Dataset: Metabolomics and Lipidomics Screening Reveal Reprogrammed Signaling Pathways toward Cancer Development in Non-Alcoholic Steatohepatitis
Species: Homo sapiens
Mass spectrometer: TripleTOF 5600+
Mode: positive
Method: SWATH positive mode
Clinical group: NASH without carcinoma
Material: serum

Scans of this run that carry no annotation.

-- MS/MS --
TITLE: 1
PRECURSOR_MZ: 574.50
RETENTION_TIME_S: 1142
| ProductMz | Abund |
| --- | --- |
| 227.203 | 43 |
| 279.231 | 29 |
| 341.309 | 30 |
| 551.379 | 25 |
| 553.409 | 34 |
| 554.352 | 26 |
| 559.475 | 60 |
| 561.317 | 100 |
| 561.491 | 43 |
| 562.314 | 32 |
| 563.328 | 46 |
| 564.437 | 25 |
| 565.331 | 67 |
| 566.381 | 41 |
| 567.372 | 25 |
| 569.325 | 67 |
| 571.333 | 42 |
| 572.356 | 34 |

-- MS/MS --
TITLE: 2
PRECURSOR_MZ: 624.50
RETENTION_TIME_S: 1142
| ProductMz | Abund |
| --- | --- |
| 227.200 | 29 |
| 341.305 | 26 |
| 355.069 | 62 |
| 593.393 | 22 |
| 605.334 | 46 |
| 607.366 | 25 |
| 609.342 | 22 |
| 609.447 | 22 |
| 610.184 | 100 |
| 610.415 | 30 |
| 611.185 | 53 |
| 612.182 | 51 |
| 615.436 | 57 |
| 616.177 | 22 |
| 616.439 | 31 |
| 617.449 | 38 |
| 618.455 | 27 |
| 619.475 | 40 |

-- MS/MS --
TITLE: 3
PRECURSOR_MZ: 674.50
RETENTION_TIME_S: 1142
| ProductMz | Abund |
| --- | --- |
| 184.072 | 100 |
| 227.198 | 76 |
| 355.069 | 22 |
| 429.085 | 41 |
| 616.169 | 22 |
| 637.417 | 33 |
| 651.366 | 32 |
| 652.443 | 39 |
| 654.434 | 85 |
| 655.373 | 23 |
| 655.435 | 40 |
| 660.385 | 28 |
| 661.294 | 22 |
| 661.399 | 39 |
| 663.408 | 33 |
| 664.474 | 41 |
| 666.448 | 25 |
| 672.491 | 22 |

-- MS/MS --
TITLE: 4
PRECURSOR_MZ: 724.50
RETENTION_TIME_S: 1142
| ProductMz | Abund |
| --- | --- |
| 184.074 | 100 |
| 227.202 | 44 |
| 689.448 | 14 |
| 701.550 | 36 |
| 703.406 | 15 |
| 703.563 | 13 |
| 708.381 | 18 |
| 708.489 | 25 |
| 711.452 | 14 |
| 713.479 | 24 |
| 716.510 | 28 |
| 717.537 | 39 |
| 718.561 | 15 |
| 719.394 | 80 |
| 720.394 | 24 |
| 720.516 | 20 |
| 721.410 | 18 |
| 722.522 | 25 |

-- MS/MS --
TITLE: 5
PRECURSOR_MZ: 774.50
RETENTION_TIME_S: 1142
| ProductMz | Abund |
| --- | --- |
| 184.074 | 46 |
| 185.077 | 3 |
| 227.199 | 3 |
| 737.457 | 5 |
| 738.460 | 3 |
| 758.224 | 3 |
| 758.570 | 100 |
| 759.576 | 43 |
| 760.236 | 3 |
| 760.583 | 30 |
| 761.585 | 13 |
| 762.580 | 4 |
| 763.419 | 6 |
| 766.574 | 5 |
| 767.457 | 7 |
| 768.464 | 3 |
| 768.588 | 3 |
| 770.512 | 4 |

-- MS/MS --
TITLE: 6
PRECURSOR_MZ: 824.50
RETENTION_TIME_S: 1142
| ProductMz | Abund |
| --- | --- |
| 184.074 | 32 |
| 804.537 | 19 |
| 806.563 | 37 |
| 807.445 | 25 |
| 808.479 | 15 |
| 808.582 | 48 |
| 809.598 | 43 |
| 810.603 | 78 |
| 811.484 | 100 |
| 811.616 | 39 |
| 812.477 | 43 |
| 813.479 | 27 |
| 814.527 | 15 |
| 816.583 | 14 |
| 817.585 | 20 |
| 820.529 | 56 |
| 821.531 | 24 |
| 822.539 | 83 |

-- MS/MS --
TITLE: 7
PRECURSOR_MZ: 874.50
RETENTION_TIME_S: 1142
| ProductMz | Abund |
| --- | --- |
| 227.199 | 8 |
| 602.475 | 7 |
| 613.489 | 9 |
| 616.440 | 8 |
| 676.412 | 9 |
| 797.533 | 8 |
| 851.478 | 15 |
| 852.468 | 8 |
| 855.507 | 100 |
| 856.492 | 29 |
| 856.559 | 15 |
| 857.320 | 8 |
| 857.530 | 12 |
| 858.443 | 7 |
| 861.566 | 13 |
| 862.523 | 10 |
| 868.527 | 11 |
| 872.377 | 12 |

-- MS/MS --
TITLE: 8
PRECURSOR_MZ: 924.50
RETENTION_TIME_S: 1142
| ProductMz | Abund |
| --- | --- |
| 676.389 | 64 |
| 694.376 | 78 |
| 696.376 | 46 |
| 750.335 | 65 |
| 808.321 | 56 |
| 812.288 | 79 |
| 830.250 | 66 |
| 884.232 | 80 |
| 900.531 | 52 |
| 902.488 | 79 |
| 904.530 | 64 |
| 908.240 | 59 |
| 916.540 | 45 |
| 918.610 | 82 |
| 919.435 | 60 |
| 920.556 | 50 |
| 922.004 | 45 |
| 922.647 | 100 |

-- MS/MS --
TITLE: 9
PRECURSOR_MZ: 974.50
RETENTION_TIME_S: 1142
| ProductMz | Abund |
| --- | --- |
| 844.248 | 48 |
| 846.242 | 31 |
| 914.166 | 43 |
| 951.473 | 44 |
| 952.363 | 46 |
| 952.645 | 35 |
| 958.153 | 60 |
| 958.945 | 40 |
| 960.139 | 40 |
| 962.035 | 53 |
| 962.590 | 100 |
| 963.606 | 55 |
| 965.589 | 31 |
| 966.205 | 35 |
| 966.912 | 62 |
| 967.420 | 53 |
| 968.665 | 44 |
| 970.616 | 40 |

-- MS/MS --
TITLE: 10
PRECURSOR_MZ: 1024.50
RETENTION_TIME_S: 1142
| ProductMz | Abund |
| --- | --- |
| 796.528 | 59 |
| 798.555 | 44 |
| 826.300 | 57 |
| 942.213 | 48 |
| 948.154 | 73 |
| 954.119 | 48 |
| 962.131 | 41 |
| 988.593 | 74 |
| 1006.147 | 63 |
| 1006.345 | 41 |
| 1006.725 | 75 |
| 1007.643 | 100 |
| 1010.178 | 50 |
| 1017.625 | 46 |
| 1018.941 | 67 |
| 1019.634 | 76 |
| 1020.636 | 50 |
| 1021.521 | 42 |

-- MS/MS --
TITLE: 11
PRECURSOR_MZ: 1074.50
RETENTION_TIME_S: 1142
| ProductMz | Abund |
| --- | --- |
| 796.516 | 29 |
| 799.537 | 14 |
| 976.133 | 14 |
| 1050.567 | 19 |
| 1051.577 | 22 |
| 1052.576 | 16 |
| 1053.631 | 18 |
| 1056.461 | 27 |
| 1057.407 | 16 |
| 1057.505 | 12 |
| 1057.607 | 21 |
| 1059.314 | 16 |
| 1060.578 | 16 |
| 1062.676 | 16 |
| 1068.539 | 25 |
| 1070.548 | 12 |
| 1071.534 | 100 |
| 1072.528 | 50 |

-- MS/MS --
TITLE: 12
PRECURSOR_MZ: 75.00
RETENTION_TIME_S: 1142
| ProductMz | Abund |
| --- | --- |
| 51.022 | 3 |
| 53.002 | 10 |
| 53.038 | 3 |
| 55.055 | 3 |
| 56.054 | 3 |
| 58.065 | 2 |
| 59.049 | 100 |
| 60.048 | 7 |
| 60.079 | 3 |
| 61.032 | 15 |
| 65.036 | 2 |
| 69.043 | 21 |
| 72.079 | 3 |

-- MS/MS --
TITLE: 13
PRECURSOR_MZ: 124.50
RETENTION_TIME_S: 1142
| ProductMz | Abund |
| --- | --- |
| 55.053 | 8 |
| 58.066 | 51 |
| 59.049 | 50 |
| 59.073 | 18 |
| 65.039 | 23 |
| 72.081 | 16 |
| 73.065 | 20 |
| 77.039 | 12 |
| 79.056 | 10 |
| 93.058 | 8 |
| 94.063 | 8 |
| 107.071 | 15 |
| 108.083 | 12 |
| 117.060 | 9 |
| 118.086 | 100 |
| 119.089 | 13 |
| 120.078 | 9 |
| 121.027 | 15 |

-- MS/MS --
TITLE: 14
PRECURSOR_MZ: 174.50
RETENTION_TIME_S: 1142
| ProductMz | Abund |
| --- | --- |
| 91.051 | 13 |
| 102.090 | 10 |
| 107.046 | 12 |
| 117.062 | 12 |
| 121.028 | 11 |
| 133.097 | 11 |
| 135.045 | 24 |
| 135.091 | 11 |
| 136.093 | 10 |
| 142.074 | 10 |
| 149.022 | 60 |
| 152.060 | 12 |
| 153.092 | 14 |
| 157.084 | 12 |
| 158.153 | 100 |
| 159.155 | 13 |
| 162.109 | 32 |
| 163.036 | 14 |

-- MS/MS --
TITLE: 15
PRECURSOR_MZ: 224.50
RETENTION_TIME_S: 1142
| ProductMz | Abund |
| --- | --- |
| 55.055 | 18 |
| 69.070 | 22 |
| 77.040 | 21 |
| 79.054 | 20 |
| 81.070 | 17 |
| 91.055 | 19 |
| 93.071 | 21 |
| 95.087 | 16 |
| 107.086 | 17 |
| 117.066 | 15 |
| 149.024 | 100 |
| 150.023 | 20 |
| 159.065 | 25 |
| 173.082 | 19 |
| 177.123 | 29 |
| 205.161 | 36 |
| 211.069 | 16 |
| 217.109 | 19 |

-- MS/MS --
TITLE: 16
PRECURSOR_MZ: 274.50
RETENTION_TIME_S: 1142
| ProductMz | Abund |
| --- | --- |
| 57.070 | 4 |
| 111.044 | 3 |
| 121.030 | 5 |
| 129.054 | 11 |
| 133.096 | 3 |
| 149.024 | 100 |
| 150.027 | 13 |
| 151.031 | 2 |
| 161.097 | 3 |
| 185.117 | 9 |
| 201.043 | 4 |
| 205.086 | 10 |
| 253.203 | 3 |
| 255.178 | 2 |
| 256.299 | 14 |
| 259.194 | 4 |
| 270.281 | 4 |
| 271.224 | 3 |

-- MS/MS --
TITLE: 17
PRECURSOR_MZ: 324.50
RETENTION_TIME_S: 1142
| ProductMz | Abund |
| --- | --- |
| 58.065 | 22 |
| 67.054 | 8 |
| 91.055 | 56 |
| 112.895 | 9 |
| 113.060 | 10 |
| 119.086 | 8 |
| 133.098 | 7 |
| 147.080 | 22 |
| 147.115 | 7 |
| 163.076 | 12 |
| 240.267 | 100 |
| 241.267 | 13 |
| 263.196 | 7 |
| 277.216 | 8 |
| 295.224 | 7 |
| 301.143 | 7 |
| 304.301 | 16 |
| 313.240 | 18 |

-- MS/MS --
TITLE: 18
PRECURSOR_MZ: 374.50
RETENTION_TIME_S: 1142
| ProductMz | Abund |
| --- | --- |
| 147.073 | 21 |
| 149.022 | 80 |
| 163.074 | 100 |
| 195.136 | 19 |
| 199.072 | 29 |
| 289.209 | 19 |
| 299.159 | 53 |
| 335.265 | 22 |
| 347.257 | 27 |
| 351.193 | 34 |
| 352.192 | 19 |
| 353.250 | 22 |
| 355.277 | 32 |
| 357.287 | 22 |
| 359.268 | 18 |
| 365.276 | 27 |
| 369.218 | 19 |
| 371.243 | 33 |

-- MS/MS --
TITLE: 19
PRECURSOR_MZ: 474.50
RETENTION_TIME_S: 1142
| ProductMz | Abund |
| --- | --- |
| 184.073 | 27 |
| 227.201 | 100 |
| 341.019 | 52 |
| 341.305 | 28 |
| 417.297 | 42 |
| 419.314 | 22 |
| 429.089 | 32 |
| 435.308 | 32 |
| 445.119 | 44 |
| 445.332 | 30 |
| 447.341 | 26 |
| 452.321 | 36 |
| 453.326 | 22 |
| 457.285 | 53 |
| 459.314 | 38 |
| 461.322 | 44 |
| 463.340 | 32 |
| 469.350 | 23 |

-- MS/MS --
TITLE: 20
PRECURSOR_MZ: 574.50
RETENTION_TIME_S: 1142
| ProductMz | Abund |
| --- | --- |
| 227.201 | 55 |
| 341.305 | 47 |
| 535.400 | 39 |
| 553.411 | 34 |
| 554.348 | 32 |
| 559.372 | 49 |
| 559.471 | 50 |
| 560.318 | 38 |
| 561.306 | 99 |
| 561.489 | 44 |
| 562.323 | 42 |
| 563.332 | 30 |
| 564.440 | 30 |
| 565.338 | 100 |
| 569.320 | 65 |
| 569.431 | 33 |
| 571.337 | 57 |
| 572.342 | 45 |

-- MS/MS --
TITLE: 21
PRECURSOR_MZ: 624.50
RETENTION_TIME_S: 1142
| ProductMz | Abund |
| --- | --- |
| 227.199 | 29 |
| 341.302 | 38 |
| 355.068 | 82 |
| 605.327 | 61 |
| 607.348 | 48 |
| 608.423 | 33 |
| 609.362 | 28 |
| 610.181 | 100 |
| 610.413 | 45 |
| 611.177 | 79 |
| 612.187 | 43 |
| 613.177 | 28 |
| 615.433 | 65 |
| 616.168 | 29 |
| 616.434 | 30 |
| 617.443 | 49 |
| 619.471 | 66 |
| 620.441 | 37 |

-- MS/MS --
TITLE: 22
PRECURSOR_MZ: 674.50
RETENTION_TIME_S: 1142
| ProductMz | Abund |
| --- | --- |
| 184.072 | 100 |
| 227.197 | 80 |
| 341.014 | 34 |
| 429.091 | 45 |
| 600.464 | 29 |
| 637.418 | 29 |
| 652.442 | 26 |
| 654.430 | 88 |
| 655.443 | 33 |
| 659.371 | 33 |
| 663.407 | 36 |
| 664.400 | 32 |
| 664.452 | 27 |
| 665.403 | 27 |
| 666.454 | 27 |
| 667.508 | 34 |
| 671.368 | 33 |
| 674.491 | 26 |

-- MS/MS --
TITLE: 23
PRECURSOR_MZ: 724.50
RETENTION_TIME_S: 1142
| ProductMz | Abund |
| --- | --- |
| 184.073 | 100 |
| 227.200 | 58 |
| 576.331 | 19 |
| 701.553 | 18 |
| 702.573 | 22 |
| 703.566 | 18 |
| 705.512 | 18 |
| 709.487 | 20 |
| 711.495 | 17 |
| 714.411 | 28 |
| 716.543 | 19 |
| 717.545 | 28 |
| 718.556 | 19 |
| 719.400 | 92 |
| 719.539 | 19 |
| 720.402 | 26 |
| 720.508 | 26 |
| 722.396 | 21 |

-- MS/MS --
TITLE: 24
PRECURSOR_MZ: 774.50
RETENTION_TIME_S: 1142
| ProductMz | Abund |
| --- | --- |
| 184.074 | 48 |
| 185.076 | 3 |
| 227.200 | 3 |
| 737.448 | 4 |
| 738.454 | 3 |
| 758.238 | 5 |
| 758.572 | 100 |
| 759.577 | 55 |
| 760.586 | 33 |
| 761.583 | 12 |
| 762.585 | 4 |
| 763.434 | 4 |
| 764.418 | 3 |
| 766.567 | 5 |
| 767.466 | 10 |
| 768.466 | 6 |
| 768.580 | 3 |
| 770.510 | 4 |

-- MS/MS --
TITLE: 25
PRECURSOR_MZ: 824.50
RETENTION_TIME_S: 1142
| ProductMz | Abund |
| --- | --- |
| 184.073 | 44 |
| 805.557 | 13 |
| 806.556 | 34 |
| 807.460 | 18 |
| 808.588 | 49 |
| 809.487 | 13 |
| 809.603 | 32 |
| 810.598 | 85 |
| 811.480 | 100 |
| 811.613 | 23 |
| 812.484 | 46 |
| 812.623 | 13 |
| 813.492 | 21 |
| 816.586 | 14 |
| 818.617 | 14 |
| 820.530 | 47 |
| 821.542 | 30 |
| 822.538 | 60 |

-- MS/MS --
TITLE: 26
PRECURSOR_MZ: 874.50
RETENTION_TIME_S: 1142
| ProductMz | Abund |
| --- | --- |
| 796.544 | 22 |
| 797.518 | 15 |
| 821.541 | 20 |
| 851.489 | 34 |
| 851.635 | 18 |
| 852.478 | 18 |
| 853.461 | 14 |
| 855.505 | 100 |
| 856.498 | 60 |
| 857.440 | 16 |
| 857.510 | 22 |
| 858.461 | 18 |
| 858.542 | 18 |
| 859.522 | 20 |
| 860.496 | 14 |
| 869.559 | 22 |
| 871.542 | 19 |
| 872.516 | 19 |

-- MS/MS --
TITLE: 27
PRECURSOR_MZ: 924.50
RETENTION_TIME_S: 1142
| ProductMz | Abund |
| --- | --- |
| 470.568 | 65 |
| 664.420 | 57 |
| 796.505 | 62 |
| 810.285 | 86 |
| 900.539 | 66 |
| 901.492 | 75 |
| 901.624 | 66 |
| 903.456 | 54 |
| 906.257 | 54 |
| 907.456 | 48 |
| 913.420 | 51 |
| 915.484 | 61 |
| 917.696 | 84 |
| 918.591 | 61 |
| 920.587 | 100 |
| 922.013 | 97 |
| 922.540 | 55 |
| 922.610 | 54 |

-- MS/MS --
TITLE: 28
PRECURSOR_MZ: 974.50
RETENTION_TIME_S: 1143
| ProductMz | Abund |
| --- | --- |
| 822.543 | 52 |
| 845.391 | 52 |
| 900.213 | 54 |
| 920.180 | 55 |
| 950.653 | 65 |
| 951.569 | 49 |
| 952.944 | 65 |
| 954.537 | 49 |
| 957.485 | 62 |
| 957.701 | 50 |
| 958.197 | 81 |
| 960.148 | 50 |
| 961.698 | 50 |
| 962.154 | 100 |
| 962.634 | 56 |
| 965.551 | 47 |
| 967.283 | 82 |
| 972.462 | 78 |

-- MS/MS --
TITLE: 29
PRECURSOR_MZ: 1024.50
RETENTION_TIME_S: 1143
| ProductMz | Abund |
| --- | --- |
| 797.541 | 31 |
| 944.169 | 50 |
| 960.179 | 34 |
| 1000.583 | 34 |
| 1001.512 | 34 |
| 1002.120 | 34 |
| 1006.174 | 34 |
| 1006.676 | 100 |
| 1007.624 | 69 |
| 1009.510 | 48 |
| 1009.667 | 41 |
| 1011.477 | 34 |
| 1012.586 | 79 |
| 1014.435 | 31 |
| 1015.558 | 34 |
| 1016.514 | 38 |
| 1019.085 | 41 |
| 1021.589 | 35 |

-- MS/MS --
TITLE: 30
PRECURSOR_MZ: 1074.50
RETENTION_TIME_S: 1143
| ProductMz | Abund |
| --- | --- |
| 796.519 | 49 |
| 940.233 | 22 |
| 1034.530 | 23 |
| 1050.590 | 30 |
| 1051.047 | 23 |
| 1051.578 | 48 |
| 1055.540 | 53 |
| 1056.356 | 23 |
| 1056.550 | 20 |
| 1059.530 | 23 |
| 1061.557 | 30 |
| 1063.961 | 30 |
| 1066.494 | 23 |
| 1070.563 | 20 |
| 1071.499 | 100 |
| 1072.461 | 25 |
| 1072.517 | 47 |
| 1074.500 | 15 |

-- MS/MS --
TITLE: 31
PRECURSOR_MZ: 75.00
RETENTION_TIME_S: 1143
| ProductMz | Abund |
| --- | --- |
| 53.001 | 11 |
| 53.038 | 4 |
| 55.054 | 2 |
| 56.049 | 3 |
| 58.064 | 2 |
| 58.868 | 3 |
| 59.049 | 100 |
| 60.049 | 8 |
| 60.080 | 5 |
| 61.038 | 9 |
| 65.040 | 4 |
| 68.048 | 3 |
| 69.044 | 15 |
| 70.063 | 3 |
| 72.046 | 3 |
| 72.079 | 10 |

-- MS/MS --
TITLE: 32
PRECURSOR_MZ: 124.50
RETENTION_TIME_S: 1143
| ProductMz | Abund |
| --- | --- |
| 58.064 | 67 |
| 59.047 | 39 |
| 59.072 | 22 |
| 61.029 | 7 |
| 65.036 | 21 |
| 72.080 | 16 |
| 73.066 | 8 |
| 77.038 | 9 |
| 91.053 | 11 |
| 93.046 | 17 |
| 108.079 | 9 |
| 109.010 | 16 |
| 114.089 | 10 |
| 117.064 | 8 |
| 118.084 | 100 |
| 121.029 | 14 |
| 121.091 | 9 |
| 122.096 | 11 |

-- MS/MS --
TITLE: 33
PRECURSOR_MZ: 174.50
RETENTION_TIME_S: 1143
| ProductMz | Abund |
| --- | --- |
| 55.054 | 9 |
| 79.053 | 9 |
| 102.091 | 16 |
| 107.049 | 16 |
| 120.079 | 10 |
| 133.086 | 10 |
| 135.043 | 28 |
| 136.104 | 9 |
| 149.023 | 44 |
| 158.094 | 9 |
| 158.154 | 100 |
| 159.157 | 17 |
| 161.107 | 9 |
| 162.116 | 26 |
| 163.038 | 23 |
| 163.121 | 9 |
| 171.149 | 15 |
| 172.105 | 15 |

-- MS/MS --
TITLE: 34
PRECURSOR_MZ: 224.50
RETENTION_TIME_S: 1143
| ProductMz | Abund |
| --- | --- |
| 57.071 | 13 |
| 67.055 | 15 |
| 77.039 | 15 |
| 119.087 | 20 |
| 129.061 | 16 |
| 141.001 | 13 |
| 145.098 | 14 |
| 149.024 | 94 |
| 159.064 | 22 |
| 165.058 | 14 |
| 173.085 | 13 |
| 177.055 | 20 |
| 177.127 | 17 |
| 205.155 | 100 |
| 209.150 | 13 |
| 217.112 | 15 |
| 220.183 | 38 |
| 222.107 | 18 |

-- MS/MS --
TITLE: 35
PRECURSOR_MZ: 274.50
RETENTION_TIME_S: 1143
| ProductMz | Abund |
| --- | --- |
| 57.068 | 4 |
| 101.058 | 3 |
| 121.028 | 2 |
| 129.055 | 7 |
| 133.096 | 2 |
| 147.116 | 2 |
| 149.023 | 100 |
| 150.026 | 14 |
| 185.116 | 9 |
| 201.047 | 4 |
| 205.086 | 6 |
| 235.165 | 3 |
| 255.181 | 2 |
| 256.297 | 6 |
| 259.192 | 5 |
| 270.272 | 2 |
| 270.319 | 4 |
| 271.185 | 3 |

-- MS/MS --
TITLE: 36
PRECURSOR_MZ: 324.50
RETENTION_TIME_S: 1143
| ProductMz | Abund |
| --- | --- |
| 58.064 | 24 |
| 67.053 | 10 |
| 91.054 | 62 |
| 112.895 | 16 |
| 131.074 | 11 |
| 133.096 | 11 |
| 147.080 | 38 |
| 163.072 | 18 |
| 240.268 | 100 |
| 241.272 | 24 |
| 279.230 | 12 |
| 304.300 | 34 |
| 305.247 | 13 |
| 313.239 | 33 |
| 314.245 | 12 |
| 314.327 | 10 |
| 317.123 | 11 |
| 317.237 | 11 |

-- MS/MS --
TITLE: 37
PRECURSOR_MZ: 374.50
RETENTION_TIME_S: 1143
| ProductMz | Abund |
| --- | --- |
| 112.895 | 20 |
| 129.056 | 20 |
| 147.080 | 22 |
| 149.024 | 76 |
| 163.077 | 100 |
| 227.200 | 26 |
| 257.078 | 18 |
| 299.164 | 24 |
| 305.248 | 23 |
| 323.260 | 21 |
| 347.259 | 25 |
| 351.199 | 47 |
| 355.280 | 41 |
| 356.296 | 19 |
| 359.286 | 17 |
| 365.133 | 34 |
| 365.262 | 18 |
| 370.340 | 19 |

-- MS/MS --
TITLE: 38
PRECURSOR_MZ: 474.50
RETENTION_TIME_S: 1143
| ProductMz | Abund |
| --- | --- |
| 184.073 | 24 |
| 227.201 | 100 |
| 228.202 | 18 |
| 341.019 | 34 |
| 341.307 | 17 |
| 383.293 | 16 |
| 401.312 | 18 |
| 417.305 | 29 |
| 419.316 | 24 |
| 435.312 | 23 |
| 445.116 | 30 |
| 445.331 | 29 |
| 452.333 | 31 |
| 457.282 | 30 |
| 459.305 | 36 |
| 461.328 | 29 |
| 463.347 | 16 |
| 465.334 | 19 |

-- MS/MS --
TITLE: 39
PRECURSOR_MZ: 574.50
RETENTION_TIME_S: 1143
| ProductMz | Abund |
| --- | --- |
| 227.198 | 37 |
| 279.231 | 33 |
| 341.306 | 43 |
| 553.375 | 58 |
| 558.356 | 28 |
| 559.473 | 42 |
| 561.306 | 100 |
| 561.480 | 36 |
| 562.311 | 56 |
| 563.271 | 37 |
| 563.322 | 49 |
| 565.345 | 79 |
| 566.356 | 26 |
| 567.352 | 40 |
| 568.382 | 27 |
| 569.323 | 53 |
| 571.336 | 40 |
| 572.351 | 26 |

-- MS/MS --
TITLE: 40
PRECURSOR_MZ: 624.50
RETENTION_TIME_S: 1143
| ProductMz | Abund |
| --- | --- |
| 221.083 | 25 |
| 227.199 | 25 |
| 341.301 | 43 |
| 355.071 | 74 |
| 356.071 | 28 |
| 583.320 | 24 |
| 605.344 | 35 |
| 607.358 | 25 |
| 609.361 | 24 |
| 610.179 | 100 |
| 610.410 | 26 |
| 611.190 | 60 |
| 612.177 | 43 |
| 615.435 | 70 |
| 616.440 | 27 |
| 617.439 | 40 |
| 619.480 | 52 |
| 620.486 | 23 |

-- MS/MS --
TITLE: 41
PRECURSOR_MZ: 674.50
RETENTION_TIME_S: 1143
| ProductMz | Abund |
| --- | --- |
| 184.074 | 100 |
| 227.201 | 68 |
| 341.013 | 33 |
| 429.086 | 36 |
| 651.358 | 35 |
| 652.439 | 25 |
| 653.348 | 21 |
| 653.432 | 28 |
| 654.441 | 83 |
| 655.452 | 33 |
| 659.391 | 46 |
| 660.372 | 34 |
| 662.405 | 23 |
| 663.394 | 30 |
| 664.481 | 22 |
| 665.389 | 33 |
| 665.464 | 29 |
| 672.458 | 27 |

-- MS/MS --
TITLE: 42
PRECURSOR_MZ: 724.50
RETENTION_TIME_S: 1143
| ProductMz | Abund |
| --- | --- |
| 184.074 | 100 |
| 227.201 | 39 |
| 691.363 | 13 |
| 692.343 | 17 |
| 701.557 | 30 |
| 702.558 | 15 |
| 703.432 | 15 |
| 705.464 | 33 |
| 707.532 | 11 |
| 708.495 | 26 |
| 709.420 | 23 |
| 713.504 | 14 |
| 716.493 | 12 |
| 717.546 | 23 |
| 718.534 | 18 |
| 719.397 | 48 |
| 720.411 | 32 |
| 721.398 | 22 |

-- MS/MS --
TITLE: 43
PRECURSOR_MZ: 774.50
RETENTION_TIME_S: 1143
| ProductMz | Abund |
| --- | --- |
| 184.074 | 45 |
| 185.075 | 6 |
| 227.199 | 4 |
| 737.452 | 4 |
| 757.592 | 2 |
| 758.233 | 3 |
| 758.572 | 100 |
| 759.577 | 51 |
| 760.584 | 33 |
| 761.589 | 13 |
| 762.603 | 3 |
| 763.422 | 4 |
| 766.569 | 5 |
| 767.462 | 12 |
| 767.573 | 3 |
| 768.459 | 7 |
| 768.588 | 2 |
| 770.518 | 2 |

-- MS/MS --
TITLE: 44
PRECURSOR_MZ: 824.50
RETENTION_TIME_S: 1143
| ProductMz | Abund |
| --- | --- |
| 184.072 | 63 |
| 227.200 | 12 |
| 355.067 | 15 |
| 758.552 | 17 |
| 804.539 | 24 |
| 807.450 | 20 |
| 807.565 | 15 |
| 808.587 | 34 |
| 809.576 | 17 |
| 810.591 | 70 |
| 811.476 | 100 |
| 811.605 | 27 |
| 812.475 | 41 |
| 812.639 | 19 |
| 814.505 | 15 |
| 816.565 | 14 |
| 820.527 | 21 |
| 822.542 | 41 |

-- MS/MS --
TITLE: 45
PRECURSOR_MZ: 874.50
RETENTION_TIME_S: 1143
| ProductMz | Abund |
| --- | --- |
| 470.570 | 15 |
| 602.454 | 22 |
| 604.480 | 17 |
| 660.427 | 20 |
| 673.449 | 14 |
| 822.513 | 17 |
| 851.484 | 25 |
| 852.621 | 16 |
| 855.492 | 100 |
| 856.517 | 57 |
| 857.525 | 30 |
| 859.444 | 32 |
| 860.491 | 22 |
| 860.571 | 15 |
| 863.473 | 14 |
| 864.604 | 19 |
| 870.576 | 17 |
| 872.444 | 22 |

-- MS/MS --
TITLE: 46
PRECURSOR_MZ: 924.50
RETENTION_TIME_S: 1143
| ProductMz | Abund |
| --- | --- |
| 486.536 | 40 |
| 678.402 | 67 |
| 696.370 | 41 |
| 698.365 | 62 |
| 826.279 | 60 |
| 901.524 | 60 |
| 902.474 | 55 |
| 903.488 | 70 |
| 904.493 | 45 |
| 905.521 | 77 |
| 911.498 | 50 |
| 912.380 | 55 |
| 914.479 | 58 |
| 916.535 | 45 |
| 918.490 | 40 |
| 918.610 | 100 |
| 920.545 | 60 |
| 922.588 | 43 |

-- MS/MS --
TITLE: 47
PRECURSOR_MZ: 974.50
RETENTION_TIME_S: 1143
| ProductMz | Abund |
| --- | --- |
| 470.569 | 60 |
| 768.306 | 63 |
| 858.277 | 36 |
| 896.250 | 47 |
| 916.205 | 34 |
| 951.471 | 32 |
| 951.974 | 51 |
| 953.595 | 75 |
| 954.443 | 43 |
| 955.665 | 43 |
| 958.179 | 67 |
| 962.189 | 41 |
| 963.468 | 43 |
| 964.311 | 43 |
| 965.482 | 100 |
| 967.447 | 41 |
| 967.526 | 32 |
| 967.730 | 38 |

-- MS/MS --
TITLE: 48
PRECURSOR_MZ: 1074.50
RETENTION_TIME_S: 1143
| ProductMz | Abund |
| --- | --- |
| 796.508 | 21 |
| 992.116 | 33 |
| 994.137 | 37 |
| 1050.562 | 41 |
| 1051.328 | 19 |
| 1051.578 | 15 |
| 1052.579 | 27 |
| 1059.657 | 17 |
| 1060.474 | 17 |
| 1063.426 | 24 |
| 1067.800 | 13 |
| 1069.535 | 12 |
| 1070.486 | 12 |
| 1071.518 | 100 |
| 1071.587 | 12 |
| 1072.164 | 15 |
| 1072.480 | 63 |
| 1074.509 | 14 |

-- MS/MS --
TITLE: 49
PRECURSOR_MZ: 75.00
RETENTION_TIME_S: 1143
| ProductMz | Abund |
| --- | --- |
| 51.024 | 3 |
| 53.002 | 12 |
| 53.036 | 6 |
| 55.054 | 4 |
| 56.049 | 4 |
| 57.035 | 5 |
| 58.994 | 2 |
| 59.050 | 100 |
| 60.054 | 10 |
| 60.078 | 5 |
| 61.029 | 6 |
| 61.039 | 4 |
| 65.036 | 5 |
| 69.044 | 19 |
| 70.064 | 5 |
| 72.085 | 2 |

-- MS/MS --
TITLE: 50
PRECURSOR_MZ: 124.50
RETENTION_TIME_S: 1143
| ProductMz | Abund |
| --- | --- |
| 55.053 | 7 |
| 58.065 | 43 |
| 59.049 | 42 |
| 59.073 | 12 |
| 65.037 | 13 |
| 72.079 | 11 |
| 73.066 | 14 |
| 77.039 | 14 |
| 91.056 | 10 |
| 92.051 | 11 |
| 93.053 | 8 |
| 107.059 | 13 |
| 109.009 | 9 |
| 110.083 | 7 |
| 118.086 | 100 |
| 119.088 | 18 |
| 120.069 | 17 |
| 122.097 | 10 |

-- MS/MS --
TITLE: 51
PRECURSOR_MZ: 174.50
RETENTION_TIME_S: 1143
| ProductMz | Abund |
| --- | --- |
| 73.062 | 9 |
| 102.088 | 12 |
| 115.053 | 9 |
| 117.073 | 9 |
| 118.067 | 11 |
| 131.081 | 10 |
| 132.081 | 12 |
| 133.066 | 21 |
| 135.043 | 28 |
| 149.024 | 29 |
| 152.135 | 10 |
| 157.086 | 10 |
| 158.097 | 27 |
| 158.154 | 100 |
| 159.090 | 9 |
| 162.115 | 12 |
| 163.122 | 9 |
| 170.092 | 11 |

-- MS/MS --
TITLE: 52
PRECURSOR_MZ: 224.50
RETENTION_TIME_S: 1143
| ProductMz | Abund |
| --- | --- |
| 57.070 | 13 |
| 77.039 | 14 |
| 91.053 | 13 |
| 133.102 | 16 |
| 149.023 | 77 |
| 159.063 | 32 |
| 159.111 | 14 |
| 175.147 | 15 |
| 177.052 | 14 |
| 205.157 | 100 |
| 206.160 | 18 |
| 207.171 | 17 |
| 214.089 | 16 |
| 217.107 | 17 |
| 219.174 | 21 |
| 220.183 | 27 |
| 221.155 | 17 |
| 222.117 | 15 |

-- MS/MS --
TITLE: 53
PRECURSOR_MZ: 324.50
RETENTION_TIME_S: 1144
| ProductMz | Abund |
| --- | --- |
| 58.065 | 17 |
| 91.054 | 61 |
| 112.894 | 12 |
| 114.893 | 11 |
| 147.079 | 36 |
| 163.074 | 19 |
| 240.269 | 100 |
| 241.271 | 22 |
| 279.232 | 33 |
| 295.230 | 11 |
| 304.295 | 32 |
| 305.300 | 17 |
| 307.247 | 14 |
| 309.230 | 10 |
| 311.245 | 12 |
| 313.241 | 34 |
| 314.230 | 10 |
| 317.115 | 10 |

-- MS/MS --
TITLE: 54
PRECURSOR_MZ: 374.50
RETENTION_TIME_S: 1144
| ProductMz | Abund |
| --- | --- |
| 147.081 | 23 |
| 149.023 | 70 |
| 163.075 | 100 |
| 195.133 | 24 |
| 199.074 | 40 |
| 299.159 | 51 |
| 305.244 | 22 |
| 317.249 | 21 |
| 329.253 | 23 |
| 347.258 | 28 |
| 349.296 | 26 |
| 351.199 | 73 |
| 355.078 | 26 |
| 355.283 | 57 |
| 361.288 | 22 |
| 365.143 | 22 |
| 367.229 | 25 |
| 371.228 | 35 |

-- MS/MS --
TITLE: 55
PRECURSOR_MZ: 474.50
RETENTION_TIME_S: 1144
| ProductMz | Abund |
| --- | --- |
| 184.073 | 33 |
| 227.200 | 100 |
| 341.016 | 39 |
| 341.308 | 39 |
| 417.296 | 32 |
| 419.313 | 24 |
| 427.322 | 26 |
| 429.090 | 22 |
| 435.309 | 26 |
| 445.122 | 30 |
| 445.332 | 32 |
| 447.347 | 23 |
| 452.327 | 32 |
| 453.326 | 22 |
| 457.283 | 45 |
| 459.312 | 44 |
| 461.324 | 29 |
| 471.291 | 22 |

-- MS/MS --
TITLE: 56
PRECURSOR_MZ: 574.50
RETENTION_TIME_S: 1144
| ProductMz | Abund |
| --- | --- |
| 227.198 | 56 |
| 341.303 | 59 |
| 535.397 | 36 |
| 553.323 | 33 |
| 555.385 | 28 |
| 559.311 | 28 |
| 559.465 | 64 |
| 560.306 | 29 |
| 561.305 | 95 |
| 561.481 | 48 |
| 562.318 | 68 |
| 563.325 | 75 |
| 565.262 | 29 |
| 565.331 | 100 |
| 566.353 | 29 |
| 569.314 | 55 |
| 571.335 | 49 |
| 572.337 | 33 |

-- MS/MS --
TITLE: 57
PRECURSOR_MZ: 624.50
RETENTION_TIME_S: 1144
| ProductMz | Abund |
| --- | --- |
| 184.072 | 32 |
| 227.198 | 25 |
| 341.305 | 51 |
| 355.067 | 76 |
| 356.064 | 30 |
| 583.336 | 28 |
| 605.333 | 49 |
| 606.333 | 27 |
| 607.360 | 26 |
| 609.367 | 30 |
| 610.182 | 100 |
| 611.186 | 63 |
| 612.179 | 54 |
| 615.433 | 79 |
| 616.443 | 26 |
| 617.448 | 51 |
| 619.478 | 46 |
| 621.382 | 29 |

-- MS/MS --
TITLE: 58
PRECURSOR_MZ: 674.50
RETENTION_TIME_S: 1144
| ProductMz | Abund |
| --- | --- |
| 184.075 | 98 |
| 227.200 | 71 |
| 485.377 | 24 |
| 637.416 | 26 |
| 651.411 | 52 |
| 652.420 | 28 |
| 654.441 | 100 |
| 655.436 | 60 |
| 657.391 | 51 |
| 659.395 | 31 |
| 661.413 | 29 |
| 663.407 | 31 |
| 664.457 | 51 |
| 665.416 | 35 |
| 666.405 | 33 |
| 667.522 | 24 |
| 669.489 | 27 |
| 671.325 | 33 |

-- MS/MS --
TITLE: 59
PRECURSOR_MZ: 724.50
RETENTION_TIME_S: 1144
| ProductMz | Abund |
| --- | --- |
| 184.073 | 100 |
| 227.199 | 44 |
| 336.699 | 15 |
| 701.562 | 38 |
| 702.502 | 32 |
| 705.408 | 18 |
| 707.426 | 15 |
| 708.483 | 25 |
| 709.500 | 24 |
| 715.501 | 15 |
| 716.367 | 16 |
| 716.497 | 25 |
| 717.561 | 24 |
| 718.556 | 15 |
| 719.399 | 41 |
| 720.397 | 25 |
| 721.397 | 17 |
| 722.539 | 16 |

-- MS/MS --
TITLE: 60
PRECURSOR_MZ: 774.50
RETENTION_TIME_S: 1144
| ProductMz | Abund |
| --- | --- |
| 184.073 | 46 |
| 185.076 | 3 |
| 227.201 | 3 |
| 737.457 | 4 |
| 758.222 | 3 |
| 758.568 | 100 |
| 759.572 | 49 |
| 760.217 | 4 |
| 760.580 | 30 |
| 761.585 | 11 |
| 762.583 | 5 |
| 763.417 | 3 |
| 766.571 | 5 |
| 767.458 | 14 |
| 767.565 | 3 |
| 768.462 | 6 |
| 769.461 | 5 |
| 770.501 | 4 |

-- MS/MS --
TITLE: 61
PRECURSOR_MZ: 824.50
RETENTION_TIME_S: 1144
| ProductMz | Abund |
| --- | --- |
| 184.071 | 42 |
| 800.537 | 20 |
| 804.546 | 22 |
| 806.551 | 30 |
| 807.578 | 25 |
| 808.577 | 68 |
| 809.586 | 28 |
| 810.594 | 70 |
| 811.479 | 100 |
| 811.608 | 31 |
| 812.479 | 43 |
| 812.649 | 18 |
| 813.491 | 28 |
| 816.582 | 21 |
| 818.601 | 17 |
| 820.524 | 53 |
| 821.525 | 33 |
| 822.540 | 70 |

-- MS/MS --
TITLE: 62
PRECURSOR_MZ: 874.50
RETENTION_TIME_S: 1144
| ProductMz | Abund |
| --- | --- |
| 602.487 | 10 |
| 674.400 | 10 |
| 676.396 | 12 |
| 796.530 | 13 |
| 850.538 | 13 |
| 851.604 | 16 |
| 852.504 | 14 |
| 854.521 | 19 |
| 855.509 | 100 |
| 856.513 | 43 |
| 857.496 | 12 |
| 857.556 | 14 |
| 858.483 | 25 |
| 861.429 | 9 |
| 862.440 | 12 |
| 865.528 | 12 |
| 871.537 | 19 |
| 872.485 | 16 |

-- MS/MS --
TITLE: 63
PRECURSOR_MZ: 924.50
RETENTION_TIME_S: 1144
| ProductMz | Abund |
| --- | --- |
| 690.370 | 54 |
| 694.383 | 59 |
| 696.347 | 46 |
| 754.337 | 52 |
| 898.234 | 77 |
| 900.533 | 59 |
| 901.550 | 62 |
| 902.484 | 87 |
| 907.258 | 100 |
| 908.257 | 47 |
| 911.394 | 65 |
| 912.641 | 55 |
| 915.440 | 45 |
| 916.491 | 50 |
| 917.503 | 55 |
| 918.609 | 93 |
| 922.024 | 48 |
| 922.662 | 48 |

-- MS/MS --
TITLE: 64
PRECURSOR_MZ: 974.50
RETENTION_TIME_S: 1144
| ProductMz | Abund |
| --- | --- |
| 824.255 | 78 |
| 828.300 | 54 |
| 888.285 | 81 |
| 902.216 | 75 |
| 920.170 | 52 |
| 952.646 | 61 |
| 954.181 | 61 |
| 955.098 | 61 |
| 955.246 | 76 |
| 957.530 | 61 |
| 960.767 | 69 |
| 961.013 | 77 |
| 962.159 | 58 |
| 964.510 | 54 |
| 966.168 | 77 |
| 966.630 | 100 |
| 967.517 | 69 |
| 967.717 | 77 |

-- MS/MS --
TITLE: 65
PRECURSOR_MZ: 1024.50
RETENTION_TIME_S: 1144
| ProductMz | Abund |
| --- | --- |
| 112.894 | 37 |
| 539.255 | 30 |
| 564.333 | 31 |
| 606.448 | 32 |
| 796.527 | 84 |
| 944.170 | 32 |
| 996.176 | 33 |
| 1001.518 | 66 |
| 1004.125 | 41 |
| 1006.639 | 33 |
| 1007.162 | 75 |
| 1007.601 | 33 |
| 1008.686 | 33 |
| 1009.574 | 50 |
| 1015.479 | 42 |
| 1019.624 | 100 |
| 1020.625 | 33 |
| 1022.624 | 50 |

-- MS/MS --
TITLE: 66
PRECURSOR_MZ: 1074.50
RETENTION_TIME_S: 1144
| ProductMz | Abund |
| --- | --- |
| 796.534 | 12 |
| 797.539 | 23 |
| 1022.254 | 16 |
| 1050.566 | 43 |
| 1051.586 | 45 |
| 1051.689 | 19 |
| 1052.513 | 16 |
| 1056.541 | 16 |
| 1056.915 | 32 |
| 1061.468 | 13 |
| 1062.674 | 16 |
| 1064.683 | 11 |
| 1069.427 | 30 |
| 1070.071 | 24 |
| 1070.824 | 16 |
| 1071.510 | 100 |
| 1071.845 | 27 |
| 1072.536 | 59 |

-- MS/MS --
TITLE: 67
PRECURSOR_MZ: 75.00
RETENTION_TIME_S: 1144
| ProductMz | Abund |
| --- | --- |
| 50.015 | 3 |
| 53.002 | 12 |
| 53.039 | 7 |
| 55.055 | 4 |
| 56.049 | 2 |
| 57.054 | 3 |
| 58.028 | 3 |
| 59.049 | 100 |
| 60.046 | 12 |
| 60.081 | 4 |
| 61.038 | 16 |
| 65.036 | 4 |
| 69.043 | 11 |
| 72.043 | 5 |
| 72.082 | 5 |
| 73.067 | 3 |

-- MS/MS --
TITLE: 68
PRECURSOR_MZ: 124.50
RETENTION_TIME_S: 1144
| ProductMz | Abund |
| --- | --- |
| 55.053 | 7 |
| 58.065 | 63 |
| 59.049 | 52 |
| 59.072 | 22 |
| 65.037 | 32 |
| 67.056 | 7 |
| 72.081 | 15 |
| 73.064 | 13 |
| 77.037 | 14 |
| 91.055 | 9 |
| 107.072 | 10 |
| 108.080 | 15 |
| 109.014 | 18 |
| 110.065 | 7 |
| 114.095 | 7 |
| 118.086 | 100 |
| 119.091 | 9 |
| 122.095 | 8 |

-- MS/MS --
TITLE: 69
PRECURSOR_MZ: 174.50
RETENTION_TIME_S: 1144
| ProductMz | Abund |
| --- | --- |
| 57.069 | 16 |
| 59.047 | 17 |
| 65.038 | 14 |
| 77.039 | 14 |
| 102.089 | 16 |
| 105.070 | 16 |
| 107.048 | 22 |
| 128.062 | 20 |
| 135.043 | 46 |
| 135.096 | 20 |
| 147.064 | 14 |
| 149.022 | 36 |
| 158.096 | 19 |
| 158.153 | 100 |
| 162.112 | 18 |
| 163.043 | 17 |
| 170.097 | 23 |
| 171.149 | 14 |

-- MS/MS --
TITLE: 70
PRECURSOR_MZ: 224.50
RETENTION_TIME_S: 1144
| ProductMz | Abund |
| --- | --- |
| 73.066 | 17 |
| 129.070 | 19 |
| 131.094 | 15 |
| 141.002 | 15 |
| 149.024 | 100 |
| 159.066 | 28 |
| 161.094 | 22 |
| 165.059 | 21 |
| 177.055 | 22 |
| 203.146 | 16 |
| 205.158 | 64 |
| 206.163 | 14 |
| 207.166 | 22 |
| 209.151 | 16 |
| 214.089 | 14 |
| 217.107 | 25 |
| 219.176 | 17 |
| 220.182 | 36 |

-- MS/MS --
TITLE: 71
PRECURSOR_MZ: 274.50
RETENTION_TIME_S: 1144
| ProductMz | Abund |
| --- | --- |
| 57.069 | 5 |
| 111.043 | 3 |
| 121.027 | 3 |
| 129.055 | 9 |
| 147.117 | 3 |
| 149.024 | 100 |
| 150.028 | 13 |
| 185.116 | 9 |
| 201.050 | 4 |
| 205.085 | 7 |
| 255.179 | 3 |
| 256.185 | 2 |
| 256.299 | 12 |
| 257.302 | 3 |
| 259.195 | 3 |
| 270.285 | 5 |
| 270.315 | 3 |

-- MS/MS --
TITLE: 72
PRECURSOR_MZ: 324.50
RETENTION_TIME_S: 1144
| ProductMz | Abund |
| --- | --- |
| 58.065 | 15 |
| 91.054 | 55 |
| 112.896 | 21 |
| 113.060 | 18 |
| 114.894 | 12 |
| 147.080 | 41 |
| 163.076 | 23 |
| 209.113 | 12 |
| 240.268 | 100 |
| 241.272 | 18 |
| 279.232 | 16 |
| 291.254 | 11 |
| 295.230 | 13 |
| 297.243 | 10 |
| 304.301 | 52 |
| 313.234 | 24 |
| 317.116 | 14 |
| 319.227 | 14 |

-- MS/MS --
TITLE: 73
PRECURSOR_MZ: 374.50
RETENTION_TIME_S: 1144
| ProductMz | Abund |
| --- | --- |
| 147.080 | 25 |
| 149.022 | 65 |
| 163.076 | 100 |
| 199.074 | 34 |
| 227.201 | 32 |
| 279.232 | 21 |
| 299.165 | 38 |
| 317.252 | 19 |
| 329.252 | 20 |
| 335.256 | 22 |
| 341.097 | 21 |
| 347.266 | 32 |
| 351.194 | 52 |
| 355.285 | 73 |
| 365.279 | 37 |
| 366.148 | 20 |
| 369.240 | 22 |
| 371.312 | 28 |

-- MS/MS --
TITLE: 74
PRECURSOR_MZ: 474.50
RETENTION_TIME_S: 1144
| ProductMz | Abund |
| --- | --- |
| 184.073 | 30 |
| 227.200 | 100 |
| 341.016 | 46 |
| 341.305 | 34 |
| 342.020 | 23 |
| 401.315 | 23 |
| 417.304 | 32 |
| 419.314 | 33 |
| 429.090 | 23 |
| 445.118 | 31 |
| 445.333 | 30 |
| 452.324 | 25 |
| 457.281 | 33 |
| 459.309 | 45 |
| 461.319 | 34 |
| 463.339 | 36 |
| 464.315 | 22 |
| 465.353 | 24 |
